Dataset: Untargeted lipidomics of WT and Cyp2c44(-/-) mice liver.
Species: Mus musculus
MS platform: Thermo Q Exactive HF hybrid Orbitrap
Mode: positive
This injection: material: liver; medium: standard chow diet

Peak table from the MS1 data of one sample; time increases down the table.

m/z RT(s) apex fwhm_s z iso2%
274.274 122 2.0e7 3 1 -
343.295 122 1.2e7 3 1 -
288.290 122 1.0e7 3 1 -
255.195 124 1.9e7 8 1 -
378.212 127 6.0e7 8 1 3
378.212 146 5.3e7 8 1 -
288.290 153 1.2e7 34 1 -
362.217 154 1.6e7 9 1 2
297.242 183 1.8e7 9 1 2
294.206 204 5.5e7 7 1 2
293.175 217 1.5e7 8 1 2
269.248 232 3.2e7 7 1 2
286.274 232 1.4e7 8 1 -
353.232 237 1.6e7 8 1 3
568.339 238 6.3e8 8 1 7
1135.671 238 2.1e7 6 1 26
590.321 238 1.4e7 8 1 8
275.200 241 2.2e7 6 1 -
526.292 245 2.8e8 7 1 6
1051.579 245 1.2e7 6 1 22
494.323 247 3.2e7 6 1 5
544.339 249 3.4e8 7 1 6
568.339 250 2.9e8 6 1 7
1039.672 254 1.8e7 6 1 20
542.320 254 1.1e7 7 1 -
520.339 256 5.7e8 7 1 6
526.291 258 1.6e8 6 1 6
502.292 258 9.5e7 6 1 5
303.232 258 1.2e7 18 1 -
570.355 262 2.5e7 6 1 6
544.339 263 1.5e8 7 1 6
478.292 264 4.2e7 7 1 4
339.289 265 1.7e7 6 1 -
356.316 265 1.6e7 6 1 -
502.292 271 6.2e7 7 1 5
520.339 272 3.3e8 5 1 6
285.221 272 9.8e6 7 1 -
390.336 273 1.5e7 6 1 4
482.324 274 2.4e7 5 1 5
300.290 275 5.4e7 10 1 2
282.279 275 1.1e7 10 1 -
478.293 280 3.3e7 7 1 4
366.337 281 8.5e7 6 1 3
546.355 283 6.4e7 6 1 6
546.355 296 2.5e7 5 1 6
496.339 299 2.7e8 6 1 5
302.305 303 1.4e7 9 1 2
400.342 304 1.2e7 7 1 -
309.243 305 1.4e7 4 1 -
454.292 308 2.6e7 6 1 4
311.294 309 4.6e7 5 1 2
328.321 309 2.9e7 5 1 2
529.398 311 1.4e7 5 1 6
522.354 312 3.0e8 4 1 5
1017.688 313 2.0e7 5 1 19
496.338 315 2.5e9 6 1 5
991.672 315 2.5e8 5 1 18
342.336 317 6.0e7 6 1 2
303.231 317 2.6e7 5 1 -
518.320 319 1.7e7 5 1 -
580.361 321 1.8e8 6 1 7
502.315 322 4.3e7 4 1 5
668.414 322 3.4e7 6 1 9
480.308 322 1.7e7 5 1 -
682.430 322 1.4e7 5 1 8
454.292 323 4.8e8 6 1 4
847.483 323 3.6e7 5 1 19
907.580 323 2.9e7 4 1 15
529.398 324 1.6e8 5 1 5
528.392 324 1.1e7 5 - -
368.352 325 9.9e7 5 1 3
594.376 325 5.6e7 7 1 7
548.370 325 1.3e7 5 1 5
975.641 325 1.2e7 5 1 18
522.354 327 5.4e8 5 1 5
1043.704 327 1.1e7 4 1 19
538.313 329 3.6e7 7 1 5
606.376 329 2.1e7 7 1 -
381.336 330 1.4e7 5 1 -
398.363 331 1.9e7 5 1 -
487.352 332 1.4e7 5 1 5
708.446 333 1.9e7 7 1 13
480.308 334 2.5e8 5 1 5
259.206 337 1.7e7 6 1 -
564.330 337 1.1e7 6 1 -
548.371 339 1.8e7 4 1 6
510.355 341 4.8e7 4 1 5
654.333 342 2.5e7 4 1 8
646.409 343 1.7e7 5 1 -
504.342 345 5.9e7 4 1 -
482.361 345 4.3e7 5 1 5
510.355 349 1.9e8 5 1 5
601.335 350 2.1e7 5 1 8
526.313 351 1.7e7 5 1 6
508.376 352 3.1e7 5 1 -
660.425 353 1.4e7 4 1 11
456.405 354 1.3e7 6 1 -
530.358 354 9.9e6 4 - -
468.308 357 2.4e7 5 1 5
391.203 359 9.7e6 11 1 -
